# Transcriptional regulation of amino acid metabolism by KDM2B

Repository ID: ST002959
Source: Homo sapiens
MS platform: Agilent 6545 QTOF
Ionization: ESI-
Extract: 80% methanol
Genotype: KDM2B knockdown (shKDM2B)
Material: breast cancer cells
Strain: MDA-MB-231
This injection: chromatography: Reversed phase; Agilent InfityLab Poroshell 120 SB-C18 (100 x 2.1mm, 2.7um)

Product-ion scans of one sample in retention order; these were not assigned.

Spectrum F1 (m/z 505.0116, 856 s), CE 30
340.9811 999
360.9921 594
380.9977 297
404.9845 126

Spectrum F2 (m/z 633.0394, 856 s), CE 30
402.9821 334
408.9868 734
422.9875 169
428.9911 999
448.9972 847
469.0089 561
489.0106 234
508.9987 163
532.9937 217
613.0208 205

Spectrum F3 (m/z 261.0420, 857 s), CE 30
129.0198 262
130.0166 999
131.0123 612
216.0385 26
217.0356 174
218.0308 248
219.0267 37
243.0307 99
244.0290 100
261.0433 95

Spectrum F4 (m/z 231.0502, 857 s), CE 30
86.0085 52
87.0052 34
99.9243 45
100.0248 35
101.0209 32
115.9193 56
187.8708 26
190.9915 28
210.9993 35
231.0515 999

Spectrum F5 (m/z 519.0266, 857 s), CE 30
314.9842 263
328.9814 261
334.9919 998
354.9972 999
372.9931 233
375.0031 633
378.9814 235
398.9988 307
418.9893 332
438.9809 280

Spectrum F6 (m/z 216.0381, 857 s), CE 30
85.0125 27
86.0085 99
87.0052 31
143.0348 21
152.9959 19
171.0306 95
197.0032 21
198.0274 17
199.0222 52
216.0385 999

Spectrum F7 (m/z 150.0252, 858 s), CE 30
78.9987 54
92.9275 86
104.0196 663
105.0159 999
130.0154 246
131.0121 388

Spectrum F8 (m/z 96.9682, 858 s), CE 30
58.7963 22
60.6277 21
69.4328 18
71.4634 35
78.9574 999
79.9557 49

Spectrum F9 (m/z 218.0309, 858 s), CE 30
86.0085 22
87.0051 67
131.0123 5
144.0313 18
145.0284 19
172.0273 57
173.0246 58
200.0192 25
201.0159 8
218.0311 999

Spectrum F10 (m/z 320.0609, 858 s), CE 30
131.0123 348
174.0223 999
175.0194 875
188.0392 732
189.0362 640
254.9865 323
278.9842 320
298.9918 344
302.0495 858
303.0488 374

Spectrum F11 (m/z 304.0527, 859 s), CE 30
130.0166 162
172.0294 150
173.0269 766
174.0241 999
175.0193 134
261.0425 187
264.9917 183
282.9825 126
286.0404 402
287.0391 646

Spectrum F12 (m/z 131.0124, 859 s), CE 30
76.1019 837
115.8626 855
131.0137 999
